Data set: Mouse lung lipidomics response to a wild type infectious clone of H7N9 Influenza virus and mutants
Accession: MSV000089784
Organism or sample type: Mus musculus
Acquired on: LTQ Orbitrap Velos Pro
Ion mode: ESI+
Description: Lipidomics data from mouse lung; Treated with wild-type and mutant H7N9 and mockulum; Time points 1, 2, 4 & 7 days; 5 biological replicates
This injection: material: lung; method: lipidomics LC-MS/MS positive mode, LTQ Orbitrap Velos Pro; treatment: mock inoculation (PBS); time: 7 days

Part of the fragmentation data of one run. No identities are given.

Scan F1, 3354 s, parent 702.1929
#m/z (Th)  Relative intensity
237.079  100
239.076  33
238.079  27
311.098  4
313.094  2
312.098  2
163.060  2
223.064  2
431.087  1

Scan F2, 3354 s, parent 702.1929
#m/z (Th)  Relative intensity
237.025  100
238.987  42
238.010  35
311.048  12
313.075  10
387.097  8
312.056  6
207.014  6
357.047  4
431.064  4
355.130  4
385.113  3
208.982  3
386.092  3
685.294  3
684.572  2
208.020  2
356.042  2

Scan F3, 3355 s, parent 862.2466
#m/z (Th)  Relative intensity
445.057  100
183.997  97
371.034  91
429.043  78
355.025  58
340.985  34
677.565  28
519.106  21
844.633  20
266.947  19
281.066  16
802.629  14
843.766  14
775.665  10
447.056  10
655.494  8
503.083  8
184.977  6

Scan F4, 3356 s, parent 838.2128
#m/z (Th)  Relative intensity
184.005  100
652.600  59
447.126  46
373.078  39
431.095  35
653.595  31
448.127  25
357.083  24
449.079  24
372.127  24
185.012  23
371.087  22
374.087  19
446.201  18
343.107  17
355.059  17
432.184  15
356.068  15

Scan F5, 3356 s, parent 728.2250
#m/z (Th)  Relative intensity
364.279  100
365.271  67
709.548  41
587.575  25
669.509  25
363.279  17
586.545  13
710.543  12
390.277  11
366.251  10
391.272  10
668.540  5
389.338  4
388.248  4
629.568  4
545.557  2
338.247  2
392.313  2

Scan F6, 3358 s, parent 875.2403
#m/z (Th)  Relative intensity
815.664  100
856.758  88
292.174  77
814.612  68
857.691  65
816.726  38
184.122  29
617.951  22
689.757  16
773.785  13
756.694  13
293.163  12
813.843  12
690.788  11
787.664  11
858.634  10
819.567  10
504.529  9

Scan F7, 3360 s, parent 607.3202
#m/z (Th)  Relative intensity
280.117  100
279.114  77
281.120  58
223.051  39
224.055  30
607.321  30
298.128  17
147.117  12
241.062  12
344.089  12
297.125  11
299.131  10
225.056  10
362.099  9
242.065  8
343.085  8
148.120  7
495.197  7

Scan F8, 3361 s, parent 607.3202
#m/z (Th)  Relative intensity
551.265  100
336.137  68
280.046  64
279.042  61
550.289  59
337.136  43
335.145  42
494.217  41
495.199  34
272.175  26
298.084  26
241.014  24
297.084  23
271.146  21
281.076  21
273.156  18
242.035  18
222.988  15

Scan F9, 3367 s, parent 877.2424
#m/z (Th)  Relative intensity
478.437  100
859.717  94
299.995  66
858.722  57
560.417  52
817.602  51
504.397  45
760.810  39
818.533  35
505.470  29
184.150  27
822.812  27
834.543  25
735.594  21
757.534  20
577.623  19
605.990  15
719.256  15

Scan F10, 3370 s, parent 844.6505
#m/z (Th)  Relative intensity
659.646  100
703.594  64
183.954  38
826.641  35
785.548  27
784.583  15
786.700  13
588.310  5
801.666  4
661.602  4
660.393  3
782.760  3
746.636  3
605.591  3
577.965  3
658.626  3
504.375  3
757.185  3

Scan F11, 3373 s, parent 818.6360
#m/z (Th)  Relative intensity
761.634  100
678.626  24
634.673  19
184.006  14
760.597  11
742.272  10
801.714  6
504.276  5
445.028  4
372.173  3
520.229  3
356.109  3
748.764  3
776.587  3
430.175  3
762.518  3
677.572  3
759.630  2

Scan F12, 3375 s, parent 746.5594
#m/z (Th)  Relative intensity
605.568  100
183.986  32
604.611  14
703.503  11
603.585  8
577.526  4
728.598  3
185.002  2
606.365  2
746.556  1

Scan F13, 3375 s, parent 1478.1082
#m/z (Th)  Relative intensity
744.672  100
734.748  51
760.530  48
718.679  46
917.702  23
748.557  16
774.720  14
761.673  11
984.018  10
901.643  10
733.795  8
735.728  8
731.720  7
873.396  6
851.712  6
720.580  6
746.683  5
1461.533  5

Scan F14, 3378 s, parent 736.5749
#m/z (Th)  Relative intensity
184.073  100
185.077  25
186.077  11
125.000  3

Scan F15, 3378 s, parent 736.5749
#m/z (Th)  Relative intensity
184.032  100
185.043  30
186.031  15
497.371  1
498.472  1

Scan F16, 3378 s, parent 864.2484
#m/z (Th)  Relative intensity
355.087  100
782.685  64
815.214  62
829.350  46
184.050  46
447.271  42
281.045  36
503.196  36
445.176  35
431.106  35
846.335  35
372.163  34
371.191  32
429.179  31
679.802  22
185.029  19
577.251  17
519.189  16

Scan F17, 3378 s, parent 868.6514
#m/z (Th)  Relative intensity
810.577  100
683.622  76
783.709  17
809.691  14
850.734  13
808.925  9
684.370  8
811.405  7
449.221  5
584.299  5
781.651  4
834.658  4
751.682  4
627.780  4
690.453  4
784.680  3
625.524  3
806.767  3

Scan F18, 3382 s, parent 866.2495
#m/z (Th)  Relative intensity
817.228  100
783.622  75
355.092  63
357.075  58
831.245  42
356.084  38
447.146  37
373.058  35
431.132  35
806.606  35
807.599  34
578.896  33
371.216  31
681.601  30
784.629  28
505.147  21
808.672  21
184.112  20

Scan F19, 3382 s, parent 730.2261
#m/z (Th)  Relative intensity
681.217  100
183.987  36
589.565  21
237.045  15
670.531  14
588.658  14
309.282  10
255.167  9
712.626  6
653.287  6
385.102  6
631.507  5
711.714  5
311.092  5
680.386  4
579.210  4
587.619  4
632.581  3

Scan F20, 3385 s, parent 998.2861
#m/z (Th)  Relative intensity
964.244  100
430.105  60
980.873  48
355.134  46
504.320  36
429.094  35
940.760  24
749.496  21
946.551  18
370.304  18
371.107  17
372.021  15
640.450  14
325.137  13
668.046  13
341.981  12
519.295  11
788.064  11

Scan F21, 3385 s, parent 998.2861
#m/z (Th)  Relative intensity
963.300  100
980.442  100
371.277  55
429.069  54
355.203  43
962.395  40
832.848  35
281.046  29
503.202  27
849.690  25
651.078  23
938.002  22
981.201  22
508.313  19
845.317  19
747.488  19
634.076  18
953.156  17

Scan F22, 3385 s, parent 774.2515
#m/z (Th)  Relative intensity
184.073  100
731.497  76
164.008  43
633.521  30
649.515  25
650.519  17
120.966  16
146.982  16
491.252  14
611.539  10
385.273  9
279.268  9
145.998  5
386.243  5
185.077  5
198.089  5
730.483  4
651.533  3

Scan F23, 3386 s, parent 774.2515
#m/z (Th)  Relative intensity
731.547  100
649.562  39
390.272  24
650.570  23
445.102  19
371.058  19
633.578  15
355.023  12
184.025  9
730.756  9
651.595  9
385.261  8
386.236  8
429.068  8
714.519  6
756.597  6
280.996  5
519.110  5

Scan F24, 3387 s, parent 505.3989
#m/z (Th)  Relative intensity
447.287  100
149.045  65
163.014  52
299.055  50
290.979  46
323.087  45
404.204  45
123.117  44
257.071  43
262.199  42
364.212  38
102.026  37
237.146  35
237.153  34
100.887  33
112.957  32

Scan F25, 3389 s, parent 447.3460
#m/z (Th)  Relative intensity
289.107  100
141.101  75
307.189  33
85.120  19
99.101  15
287.900  5
149.062  5
431.094  4
83.094  2
167.039  2
289.975  1
429.391  1

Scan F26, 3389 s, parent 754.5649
#m/z (Th)  Relative intensity
390.308  100
391.311  76
389.305  47
571.469  22
146.982  20
365.264  19
364.261  15
549.486  10
366.266  9
266.284  9
695.447  9
267.288  7
184.073  7
95.086  6
121.101  5
736.553  4
93.070  4
613.557  3

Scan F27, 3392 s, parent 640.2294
#m/z (Th)  Relative intensity
237.026  100
311.101  19
371.096  15
385.105  9
459.151  5
355.058  4
237.761  3
533.183  3
283.225  3
206.999  3
519.190  3
369.092  2
445.104  2
621.586  1
622.610  1

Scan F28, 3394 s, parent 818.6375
#m/z (Th)  Relative intensity
760.683  100
633.620  59
677.587  46
184.076  27
800.697  21
759.674  14
775.595  12
758.494  6
774.580  4
741.300  4
801.467  3
667.301  3
503.283  3
639.305  3
695.662  3
799.789  2
782.855  2
755.738  2

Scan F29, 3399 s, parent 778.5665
#m/z (Th)  Relative intensity
390.319  100
393.316  97
392.326  66
394.301  49
760.614  44
386.310  35
389.376  35
387.328  23
385.316  16
637.622  15
759.667  7
391.431  4
184.034  3
761.357  2
388.342  2
292.313  2
734.658  2
416.279  1

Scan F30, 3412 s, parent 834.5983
#m/z (Th)  Relative intensity
774.587  100
775.582  67
183.973  44
776.583  20
650.586  14
649.589  11
651.588  10
773.583  9
371.093  8
355.062  7
429.108  6
445.145  6
341.005  3
816.673  3
747.504  3
711.535  2
267.023  2
446.953  2

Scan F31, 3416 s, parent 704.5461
#m/z (Th)  Relative intensity
184.073  100
340.292  62
341.295  40
339.289  36
314.277  13
267.287  10
365.264  9
185.077  8
266.284  8
313.273  7
366.267  6
315.280  6
364.261  6
95.086  5
121.101  5
97.101  4
135.117  4
268.290  4

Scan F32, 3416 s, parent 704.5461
#m/z (Th)  Relative intensity
365.261  100
364.296  69
366.249  62
686.585  44
340.301  27
391.275  21
341.280  19
339.296  16
392.278  14
390.295  12
184.034  11
314.266  3
313.250  3
685.777  2
563.584  2
315.274  2
267.259  2
185.028  1

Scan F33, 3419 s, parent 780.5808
#m/z (Th)  Relative intensity
391.301  100
390.333  84
392.279  42
762.654  28
639.629  26
389.363  18
721.546  15
761.673  6
393.261  6
183.999  4
394.317  4
395.364  3
597.519  3
720.578  2
638.602  2
388.315  2
293.321  1
737.643  1

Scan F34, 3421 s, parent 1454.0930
#m/z (Th)  Relative intensity
184.073  100
1298.547  14
1262.637  11
1099.429  9
788.973  8
1312.462  8
380.823  8
185.077  8
847.617  7
1128.283  7
115.112  7
214.768  7
331.224  7
1260.812  7
452.425  7
604.809  7
408.176  7
1332.726  7

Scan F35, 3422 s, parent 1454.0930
#m/z (Th)  Relative intensity
720.715  100
734.461  80
735.627  66
719.655  61
736.659  40
748.763  36
693.812  20
764.795  19
918.730  18
706.500  17
732.784  16
718.688  15
1393.041  14
844.643  12
877.831  10
786.631  10
692.694  9
919.630  8

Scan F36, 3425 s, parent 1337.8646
#m/z (Th)  Relative intensity
1320.339  100
1135.070  65
970.961  63
973.049  55
418.500  49
1133.991  37
971.789  36
932.715  36
831.129  33
768.527  29
875.993  29
555.479  27
956.953  26
812.921  26
1274.997  26
1319.075  24
832.945  24
1295.637  24

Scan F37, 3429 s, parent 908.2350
#m/z (Th)  Relative intensity
355.069  100
359.028  42
285.009  41
299.061  32
341.018  29
305.980  26
281.051  24
149.045  14
223.063  13
225.042  10
266.999  8
429.088  6
184.073  4
104.107  3
371.102  3
502.326  3
415.039  3
639.494  2

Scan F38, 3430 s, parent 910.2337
#m/z (Th)  Relative intensity
355.069  100
285.009  72
357.067  66
356.069  49
359.027  44
283.019  41
299.062  34
149.045  31
281.050  26
341.017  25
287.006  23
361.025  22
286.011  22
223.063  22
305.980  22
225.045  19
360.027  16
184.073  16

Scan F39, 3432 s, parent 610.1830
#m/z (Th)  Relative intensity
355.070  100
285.010  31
221.084  29
299.062  20
149.045  17
281.051  16
239.095  14
400.985  13
415.037  10
418.995  7
266.999  5
344.977  5
167.055  4
225.043  3
283.263  3
489.056  2
326.966  2
268.979  1

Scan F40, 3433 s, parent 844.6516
#m/z (Th)  Relative intensity
659.605  100
826.770  24
786.775  19
184.050  18
703.710  15
785.721  14
682.716  12
760.628  9
801.525  6
808.837  6
784.741  5
827.767  4
660.413  3
721.562  3
605.769  3
657.643  3
746.429  3
327.327  3

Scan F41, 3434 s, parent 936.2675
#m/z (Th)  Relative intensity
917.829  100
918.790  95
429.262  89
355.163  80
371.179  80
445.193  57
876.387  56
281.190  52
729.252  41
638.949  39
877.557  34
267.182  33
341.007  33
519.273  24
684.373  24
728.166  22
900.725  18
826.697  18

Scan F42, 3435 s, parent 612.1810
#m/z (Th)  Relative intensity
357.067  100
355.069  68
356.070  44
221.084  33
285.009  29
149.045  24
287.006  21
299.062  18
239.095  16
301.059  15
402.982  15
223.080  14
281.051  13
417.034  13
286.009  11
283.048  11
222.084  9
300.061  9

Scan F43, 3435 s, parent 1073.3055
#m/z (Th)  Relative intensity
1039.232  100
355.068  29
1038.196  14
429.122  13
503.113  13
356.141  13
505.198  13
357.163  12
445.147  12
430.211  10
371.286  10
281.072  10
341.067  9
431.158  9
504.217  8
372.174  7
577.211  7
267.025  7

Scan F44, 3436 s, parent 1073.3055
#m/z (Th)  Relative intensity
1038.246  100
355.081  40
429.138  29
356.104  22
504.196  18
281.028  18
430.226  15
503.183  12
282.098  10
341.060  10
267.126  8
372.202  7
1036.736  7
371.151  7
578.224  6
1022.196  6
445.254  5
726.459  4

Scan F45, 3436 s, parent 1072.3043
#m/z (Th)  Relative intensity
1037.260  100
355.001  43
429.080  31
503.110  30
280.949  14
1036.256  12
371.096  12
445.173  12
341.038  10
577.046  8
266.959  6
325.005  4
815.221  3
519.200  2
415.043  2
1021.396  2
250.909  2
799.254  2

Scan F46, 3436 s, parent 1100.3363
#m/z (Th)  Relative intensity
355.061  100
356.075  50
1038.359  48
281.020  44
429.146  42
445.215  35
503.169  33
504.147  32
341.070  32
430.043  29
371.153  26
372.144  23
498.436  22
266.952  21
446.300  20
1037.389  18
282.068  12
325.062  11

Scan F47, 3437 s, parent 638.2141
#m/z (Th)  Relative intensity
519.025  100
621.008  90
429.046  64
581.229  58
582.337  44
284.283  27
283.166  24
355.131  21
619.573  21
309.268  18
311.287  14
310.320  12
575.564  11
503.154  10
593.408  8
305.286  7
592.443  7
520.077  6

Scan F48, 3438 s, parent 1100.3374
#m/z (Th)  Relative intensity
355.093  100
429.084  48
503.114  44
281.064  39
1037.254  38
445.194  25
371.183  25
341.021  24
266.928  16
325.074  11
577.180  10
519.176  6
265.045  5
799.300  5
250.912  5
1021.161  5
356.114  4
503.843  4

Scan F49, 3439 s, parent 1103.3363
#m/z (Th)  Relative intensity
355.024  100
1040.322  78
356.097  66
281.158  64
431.155  44
430.297  44
429.149  42
447.202  30
505.221  28
504.200  24
343.022  23
577.388  23
445.173  22
357.172  21
282.260  21
358.129  20
578.234  19
506.242  19

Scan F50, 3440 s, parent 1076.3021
#m/z (Th)  Relative intensity
1041.249  100
1040.335  23
355.028  14
357.114  13
505.074  9
356.122  9
447.193  8
281.067  8
431.149  8
358.156  7
430.187  7
371.137  7
504.200  6
506.252  5
373.087  5
269.007  5
433.459  5
580.151  5

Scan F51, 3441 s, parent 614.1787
#m/z (Th)  Relative intensity
357.067  100
359.065  62
358.068  46
287.007  27
356.070  27
223.081  24
221.084  22
149.045  22
355.069  21
301.059  19
283.048  16
241.091  12
404.980  12
285.009  12
151.042  11
288.007  11
286.010  10
222.084  10

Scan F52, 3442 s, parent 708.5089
#m/z (Th)  Relative intensity
551.328  100
607.391  68
495.266  61
663.453  16
439.203  4
184.073  2

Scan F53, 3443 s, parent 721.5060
#m/z (Th)  Relative intensity
184.073  100
185.077  28
186.077  18
187.081  3
495.252  3
607.375  2
265.822  2
214.165  2
686.060  1
243.126  1
408.054  1
596.782  1
481.031  1
328.173  1

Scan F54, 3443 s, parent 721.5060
#m/z (Th)  Relative intensity
184.009  100
184.990  43
186.026  20
580.511  9
481.544  7
479.938  4
623.688  4
552.616  4
703.744  3
597.576  3
187.095  3
480.665  3
478.366  2
665.416  2
341.366  2
420.432  2
415.462  1
579.595  1

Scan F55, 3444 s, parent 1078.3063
#m/z (Th)  Relative intensity
1043.216  100
357.134  19
431.135  13
356.059  9
283.052  8
433.201  8
505.249  7
359.174  7
432.125  7
355.203  6
1041.777  6
343.130  6
373.235  6
506.198  6
507.314  5
374.204  5
581.299  5
504.225  5

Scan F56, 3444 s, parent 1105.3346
#m/z (Th)  Relative intensity
357.109  100
355.082  78
430.143  64
447.199  59
431.091  59
1041.782  49
433.075  47
507.130  43
358.085  40
505.055  33
448.222  33
1042.419  33
356.241  32
282.025  31
372.161  28
281.073  28
446.126  26
432.127  23

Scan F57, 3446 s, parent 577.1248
#m/z (Th)  Relative intensity
355.075  100
221.050  71
415.045  60
281.024  44
489.075  31
559.561  25
558.642  19
264.241  18
265.286  18
239.235  9
341.160  9
282.128  7
521.449  7
560.495  6
546.598  6
251.131  3
295.119  3
321.385  3

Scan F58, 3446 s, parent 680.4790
#m/z (Th)  Relative intensity
663.530  100
662.417  59
535.601  29
557.554  20
561.659  18
279.270  17
583.525  16
608.509  14
635.675  13
624.495  12
441.305  9
539.656  9
623.717  8
617.587  8
538.938  8
309.343  7
664.374  6
341.380  6

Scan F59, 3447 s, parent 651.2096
#m/z (Th)  Relative intensity
633.672  100
341.345  51
595.554  25
184.086  22
588.736  22
147.128  15
267.328  15
297.346  15
519.224  14
489.210  13
590.603  12
593.572  12
383.276  12
575.703  10
339.359  10
476.357  9
342.188  9
213.254  8

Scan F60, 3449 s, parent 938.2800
#m/z (Th)  Relative intensity
429.063  100
889.120  88
355.040  55
903.203  43
371.173  17
503.090  16
445.074  15
651.217  11
341.004  11
281.109  9
267.074  7
519.244  7
577.143  4
920.815  3
890.013  3
237.085  3
325.024  3
369.189  3

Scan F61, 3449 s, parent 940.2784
#m/z (Th)  Relative intensity
891.386  100
905.340  85
429.142  63
431.087  63
430.168  38
890.745  37
371.243  32
355.084  30
357.085  24
356.136  23
447.198  21
341.013  17
281.112  16
577.101  15
446.066  14
372.312  13
503.178  13
283.077  11

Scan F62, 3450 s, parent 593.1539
#m/z (Th)  Relative intensity
575.548  100
574.709  44
355.197  20
311.298  16
339.415  15
537.375  15
547.571  14
489.066  14
585.206  13
576.513  11
548.550  10
309.286  9
557.718  8
477.520  8
501.532  8
310.150  7
535.473  7
519.635  7

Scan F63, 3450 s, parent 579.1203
#m/z (Th)  Relative intensity
357.047  100
417.014  84
221.049  79
561.489  55
223.102  54
491.159  51
355.101  47
560.545  38
283.034  37
281.076  35
356.210  30
222.085  28
415.153  21
534.338  20
563.275  17
266.240  17
282.091  16
475.071  13

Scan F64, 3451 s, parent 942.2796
#m/z (Th)  Relative intensity
893.172  100
907.365  62
431.062  56
357.143  37
430.054  36
906.679  28
429.198  25
432.116  19
355.085  19
358.162  18
891.957  17
343.047  12
356.127  11
373.200  9
924.191  9
283.023  8
505.124  8
372.070  8

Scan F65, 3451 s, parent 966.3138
#m/z (Th)  Relative intensity
429.069  100
430.083  88
355.039  66
890.362  59
356.035  38
904.304  29
341.034  23
445.146  20
371.051  18
372.054  16
281.036  15
889.670  14
446.207  14
342.012  14
503.118  12
504.163  12
266.976  11
519.143  9

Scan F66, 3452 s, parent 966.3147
#m/z (Th)  Relative intensity
429.082  100
355.045  49
889.203  29
445.138  23
371.139  23
341.073  22
503.149  22
903.366  21
519.265  11
281.089  9
948.197  7
577.165  5
251.035  5
651.262  5
593.223  5
369.142  4
237.142  3
412.901  3

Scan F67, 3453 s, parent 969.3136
#m/z (Th)  Relative intensity
431.230  100
892.327  61
430.127  57
891.638  40
447.256  38
906.323  35
357.192  35
355.215  29
429.307  29
432.209  26
356.167  21
372.206  21
446.234  17
341.239  16
343.262  16
505.136  12
358.062  11
952.032  10

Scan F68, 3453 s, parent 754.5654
#m/z (Th)  Relative intensity
613.572  100
393.305  79
392.311  54
394.292  48
736.584  31
362.264  20
363.272  14
365.257  12
361.262  11
364.253  9
390.297  8
695.512  6
366.267  5
391.308  4
389.293  2
735.698  2
614.460  2
711.643  1

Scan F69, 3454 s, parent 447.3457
#m/z (Th)  Relative intensity
289.049  100
141.030  67
431.057  32
307.118  29
99.047  14
148.955  5
83.102  2

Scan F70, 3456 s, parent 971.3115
#m/z (Th)  Relative intensity
894.386  100
355.062  60
357.094  56
433.144  48
431.144  45
429.278  39
371.230  39
908.477  38
432.125  30
358.163  28
374.313  26
835.853  25
359.083  23
430.224  21
893.143  19
356.111  18
341.149  17
418.144  17

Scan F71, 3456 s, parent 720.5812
#m/z (Th)  Relative intensity
184.040  100
185.004  26
579.675  15
186.033  11
479.447  5
480.431  3
481.322  1
577.733  1
478.489  1

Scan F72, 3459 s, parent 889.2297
#m/z (Th)  Relative intensity
184.038  100
870.830  77
871.876  49
829.657  37
828.707  25
704.825  21
504.436  20
830.693  20
703.751  17
843.941  15
784.790  15
429.122  15
355.112  12
845.656  12
629.751  11
648.501  11
801.516  9
748.166  9

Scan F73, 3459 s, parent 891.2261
#m/z (Th)  Relative intensity
809.556  100
808.599  65
830.538  54
872.742  48
706.611  37
831.553  35
873.754  31
827.799  30
845.918  19
753.605  19
786.037  18
654.065  15
184.063  15
588.468  14
705.648  13
429.159  13
833.697  12
832.571  12

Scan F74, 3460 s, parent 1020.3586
#m/z (Th)  Relative intensity
1002.893  100
1001.959  54
837.160  46
683.473  39
763.767  32
709.651  32
988.885  31
658.620  30
820.843  29
916.919  23
939.286  22
960.382  22
437.348  21
616.512  20
625.224  20
862.398  20
963.535  19
984.871  19
